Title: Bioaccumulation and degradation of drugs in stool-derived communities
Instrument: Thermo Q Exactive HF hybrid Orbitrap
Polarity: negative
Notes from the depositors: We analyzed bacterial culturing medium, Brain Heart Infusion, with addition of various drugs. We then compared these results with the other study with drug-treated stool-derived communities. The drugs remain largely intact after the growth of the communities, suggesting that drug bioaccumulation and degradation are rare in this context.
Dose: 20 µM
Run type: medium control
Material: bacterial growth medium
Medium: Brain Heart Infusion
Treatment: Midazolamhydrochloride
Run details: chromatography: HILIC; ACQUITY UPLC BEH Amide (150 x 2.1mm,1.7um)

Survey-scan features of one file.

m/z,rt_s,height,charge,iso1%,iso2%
395.131,159,8.8e5,-,-,-
355.199,159,7.4e5,-,-,-
439.194,159,3.1e5,-,-,-
353.048,159,3.0e5,-,-,-
436.157,159,1.2e6,-,-,-
187.072,159,2.5e5,-,-,-
372.139,159,2.3e5,-,-,-
438.209,160,1.4e6,-,-,-
191.011,160,1.3e6,-,-,-
156.066,160,1.2e6,-,-,-
281.114,160,1.1e6,-,-,-
354.141,160,1.1e6,-,-,-
315.093,160,1.0e6,-,-,-
179.730,160,5.5e5,-,-,-
223.028,160,4.3e5,-,-,-
215.114,160,3.8e5,-,-,-
415.140,160,2.7e5,-,-,-
505.197,160,2.6e5,-,-,-
96.969,160,2.4e5,-,-,-
202.035,160,2.3e5,-,-,-
456.247,160,1.8e5,-,-,-
316.115,160,1.6e6,-,-,-
626.298,160,1.4e6,1,29,-
87.008,160,1.4e6,-,-,-
348.124,160,1.3e6,-,-,-
196.072,160,1.2e6,-,-,-
278.981,160,1.1e6,-,-,-
410.131,160,1.1e6,-,-,-
387.061,160,1.1e6,-,-,-
329.183,160,9.2e5,-,-,-
262.087,160,8.9e5,-,-,-
130.061,160,8.1e5,-,-,-
187.941,160,8.0e5,-,-,-
191.035,160,7.8e5,-,-,-
458.189,160,7.7e5,-,-,-
332.183,160,7.7e5,-,-,-
131.034,160,7.5e5,-,-,-
265.094,160,7.2e5,-,-,-
130.050,160,6.9e5,-,-,-
338.136,160,6.3e5,-,-,-
454.205,160,6.2e5,-,-,-
424.032,160,6.0e5,-,-,-
284.045,160,5.9e5,-,-,-
314.100,160,5.4e5,-,-,-
218.103,160,5.2e5,-,-,-
357.251,160,5.1e5,-,-,-
144.030,160,4.9e5,-,-,-
443.215,160,4.7e5,-,-,-
243.018,160,3.9e5,-,-,-
245.045,160,3.9e5,-,-,-
486.257,160,3.8e5,-,-,-
529.263,160,3.7e5,-,-,-
89.779,160,3.7e5,-,-,-
272.089,160,3.6e5,-,-,-
88.987,160,3.5e5,-,-,-
341.183,160,3.0e5,-,-,-
219.050,160,3.0e5,-,-,-
333.016,160,3.0e5,-,-,-
472.242,160,2.8e5,-,-,-
225.007,160,2.6e5,-,-,-
402.199,160,2.3e5,-,-,-
347.109,160,2.2e5,-,-,-
231.062,160,2.2e5,-,-,-
462.258,160,2.1e5,-,-,-
117.928,160,1.8e5,-,-,-
424.194,161,1.5e6,-,-,-
278.125,161,1.5e6,-,-,-
227.104,161,1.4e6,-,-,-
330.077,161,1.3e6,-,-,-
504.147,161,1.3e6,-,-,-
279.099,161,1.3e6,-,-,-
525.232,161,1.2e6,-,-,-
470.152,161,9.8e5,-,-,-
155.046,161,9.7e5,-,-,-
522.231,161,9.6e5,-,-,-
560.240,161,8.5e5,-,-,-
205.035,161,7.7e5,-,-,-
399.188,161,7.6e5,-,-,-
446.142,161,7.2e5,-,-,-
284.136,161,7.1e5,-,-,-
431.215,161,6.2e5,-,-,-
417.199,161,6.2e5,-,-,-
371.266,161,5.3e5,-,-,-
498.231,161,5.2e5,-,-,-
484.215,161,5.0e5,-,-,-
298.070,161,4.6e5,-,-,-
573.268,161,4.3e5,-,-,-
131.045,161,4.0e5,-,-,-
275.089,161,4.0e5,-,-,-
166.017,161,3.8e5,-,-,-
351.087,161,3.2e5,-,-,-
283.152,161,3.2e5,-,-,-
269.052,161,3.1e5,-,-,-
245.078,161,3.1e5,-,-,-
401.204,161,2.4e5,-,-,-
207.051,161,2.4e5,-,-,-
392.118,161,2.4e5,-,-,-
490.166,161,2.1e5,-,-,-
154.737,161,1.9e5,-,-,-
247.043,161,1.8e5,-,-,-
209.066,161,9.9e5,-,-,-
191.055,161,9.4e5,-,-,-
358.125,161,5.4e5,-,-,-
232.932,161,3.2e5,-,-,-
272.078,161,3.1e5,-,-,-
234.062,161,2.8e5,-,-,-
313.115,161,2.8e5,-,-,-
354.105,161,2.4e5,-,-,-
357.142,161,1.8e5,-,-,-
61.032,161,1.8e5,-,-,-
263.071,161,1.2e6,-,-,-
544.263,161,9.2e5,-,-,-
289.141,161,4.0e5,-,-,-
269.137,161,3.3e5,-,-,-
131.090,161,3.0e5,-,-,-
633.290,161,2.4e5,-,-,-
315.168,162,1.4e6,1,12,-
526.216,162,1.1e6,-,-,-
495.258,162,4.8e5,-,-,-
292.140,162,3.5e5,-,-,-
457.231,162,2.4e5,-,-,-
173.056,162,1.8e5,-,-,-
276.072,162,1.5e5,-,-,-
421.183,162,1.5e6,-,-,-
435.189,162,1.4e6,1,26,-
226.039,162,1.3e6,-,-,-
87.008,162,1.1e6,-,-,-
68.995,162,9.1e5,-,-,-
259.091,162,6.8e5,-,-,-
186.038,162,6.5e5,-,-,-
202.997,162,4.8e5,-,-,-
349.162,162,4.6e5,-,-,-
206.067,162,3.5e5,-,-,-
389.204,162,3.4e5,-,-,-
458.226,162,3.0e5,-,-,-
413.204,162,2.6e5,-,-,-
206.049,162,2.3e5,-,-,-
378.134,162,2.0e5,-,-,-
117.074,162,1.7e5,-,-,-
358.173,162,1.6e5,-,-,-
309.109,163,1.6e6,-,-,-
256.130,163,1.5e6,-,-,-
170.990,163,1.3e6,-,-,-
171.077,163,1.1e6,-,-,-
628.311,163,1.1e6,1,45,-
298.114,163,1.0e6,-,-,-
267.099,163,9.9e5,-,-,-
72.008,163,9.7e5,-,-,-
753.380,163,8.7e5,1,49,-
476.153,163,6.6e5,1,18,-
119.047,163,5.2e5,-,-,-
317.136,163,5.1e5,-,-,-
140.966,163,4.8e5,-,-,-
663.301,163,4.3e5,-,-,-
61.278,163,3.6e5,-,-,-
61.279,163,3.4e5,-,-,-
216.051,163,3.3e5,-,-,-
459.210,163,3.2e5,-,-,-
396.054,163,3.2e5,-,-,-
313.152,163,3.2e5,-,-,-
217.976,163,2.8e5,-,-,-
258.979,163,2.6e5,-,-,-
335.146,163,2.4e5,-,-,-
246.111,163,2.0e5,-,-,-
333.094,163,1.7e5,-,-,-
273.073,163,1.6e5,-,-,-
112.040,163,1.5e5,-,-,-
379.173,163,8.9e5,-,-,-
182.057,163,8.8e5,-,-,-
375.189,163,4.3e5,-,-,-
357.178,163,3.4e5,-,-,-
294.110,163,3.2e5,-,-,-
372.105,163,3.2e5,-,-,-
185.006,163,2.7e5,-,-,-
380.147,163,2.7e5,-,-,-
260.114,163,2.3e5,-,-,-
266.078,163,2.2e5,-,-,-
334.108,163,1.6e5,-,-,-
513.268,163,1.5e5,-,-,-
295.094,164,1.3e6,-,-,-
288.120,164,7.7e5,-,-,-
385.137,164,6.6e5,-,-,-
331.162,164,6.3e5,-,-,-
275.125,164,3.1e5,-,-,-
542.163,164,2.5e5,-,-,-
420.199,164,2.5e5,-,-,-
415.147,164,1.6e5,-,-,-
98.024,164,1.5e5,-,-,-
489.203,164,1.1e6,1,20,-
163.024,164,9.2e5,-,-,-
811.422,164,8.9e5,1,50,-
607.214,164,5.2e5,-,-,-
569.294,164,4.7e5,-,-,-
303.139,164,4.3e5,-,-,-
263.107,164,4.0e5,-,-,-
456.211,164,3.8e5,-,-,-
866.392,164,3.3e5,-,-,-
470.189,164,3.1e5,-,-,-
660.312,164,3.0e5,-,-,-
366.131,164,2.8e5,-,-,-
